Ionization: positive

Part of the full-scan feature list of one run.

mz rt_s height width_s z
463.417 1059 1.3e1 5 -
158.971 1059 4.9e1 5 -
663.649 1059 3.9e1 5 -
659.622 1059 3.6e1 10 -
549.519 1059 3.1e1 3 -
520.478 1059 2.9e1 12 -
531.461 1059 2.8e1 4 -
494.472 1059 2.0e1 6 -
304.981 1059 1.6e1 3 -
593.590 1060 5.0e1 4 -
265.965 1060 4.6e1 6 -
553.553 1060 3.9e1 15 -
797.523 1060 3.6e1 8 -
401.291 1060 3.4e1 4 -
339.354 1060 2.1e1 5 -
514.537 1060 1.6e1 3 -
135.004 1060 1.5e1 4 -
586.529 1060 4.1e1 4 -
508.487 1060 3.2e1 5 -
429.322 1060 2.6e1 7 -
708.732 1060 2.5e1 6 -
748.759 1060 1.8e1 4 -
515.430 1060 1.8e1 5 -
555.456 1060 1.8e1 11 -
560.519 1061 4.1e1 6 -
535.497 1061 3.7e1 6 -
614.566 1061 3.7e1 6 -
524.516 1061 3.5e1 7 -
459.342 1061 1.6e1 9 -
526.542 1061 3.9e1 4 -
524.521 1061 3.8e1 19 -
413.267 1061 2.4e1 2 -
713.661 1061 2.1e1 4 -
341.273 1061 2.0e1 6 -
165.118 1061 1.0e1 4 -
617.578 1062 4.9e1 4 -
536.512 1062 4.3e1 5 -
718.696 1062 3.5e1 5 -
465.413 1062 1.5e1 5 -
362.935 1062 1.5e1 5 -
571.611 1062 1.3e1 4 -
486.496 1062 1.0e1 4 -
548.526 1062 4.7e1 2 -
536.523 1062 4.3e1 3 -
637.648 1062 3.8e1 8 -
521.478 1062 3.0e1 4 -
584.607 1062 2.6e1 2 -
509.483 1062 2.5e1 3 -
625.663 1062 2.5e1 5 -
504.456 1062 1.8e1 6 -
561.381 1062 9.1e0 7 -
549.512 1063 4.8e1 7 -
599.532 1063 4.2e1 9 -
669.611 1063 3.5e1 9 -
639.557 1063 2.6e1 6 -
747.552 1063 2.5e1 3 -
391.293 1063 2.1e1 5 -
479.435 1063 1.7e1 9 -
960.607 1063 1.6e1 8 -
652.673 1063 5.0e1 14 -
551.535 1063 4.9e1 12 -
226.959 1063 4.6e1 6 -
523.502 1063 3.0e1 14 -
415.307 1063 1.5e1 6 -
588.541 1064 4.8e1 4 -
702.678 1064 4.7e1 4 -
526.535 1064 4.6e1 5 -
265.970 1064 4.2e1 3 -
587.514 1064 4.0e1 4 -
560.511 1064 3.8e1 4 -
657.616 1064 3.6e1 5 -
401.295 1064 3.5e1 5 -
694.511 1064 3.0e1 6 -
158.972 1064 2.9e1 4 -
694.733 1064 2.3e1 3 -
497.484 1064 2.2e1 10 -
406.343 1064 2.0e1 4 -
665.456 1064 1.9e1 4 -
635.619 1064 4.8e1 17 -
534.504 1064 4.2e1 12 -
517.451 1064 3.2e1 11 -
556.569 1064 3.1e1 4 -
557.476 1064 3.0e1 4 -
547.490 1064 3.0e1 4 -
533.485 1064 2.8e1 13 -
705.519 1064 2.6e1 4 -
519.475 1064 2.3e1 6 -
558.506 1064 2.3e1 5 -
371.279 1064 1.9e1 4 -
623.631 1065 4.5e1 11 -
656.605 1065 4.1e1 9 -
510.505 1065 3.5e1 8 -
640.665 1065 2.9e1 4 -
484.480 1065 2.2e1 4 -
736.717 1065 2.1e1 4 -
567.564 1065 5.1e1 14 -
642.593 1065 4.6e1 15 -
601.544 1065 4.4e1 9 -
357.268 1065 3.5e1 7 -
529.446 1065 2.9e1 5 -
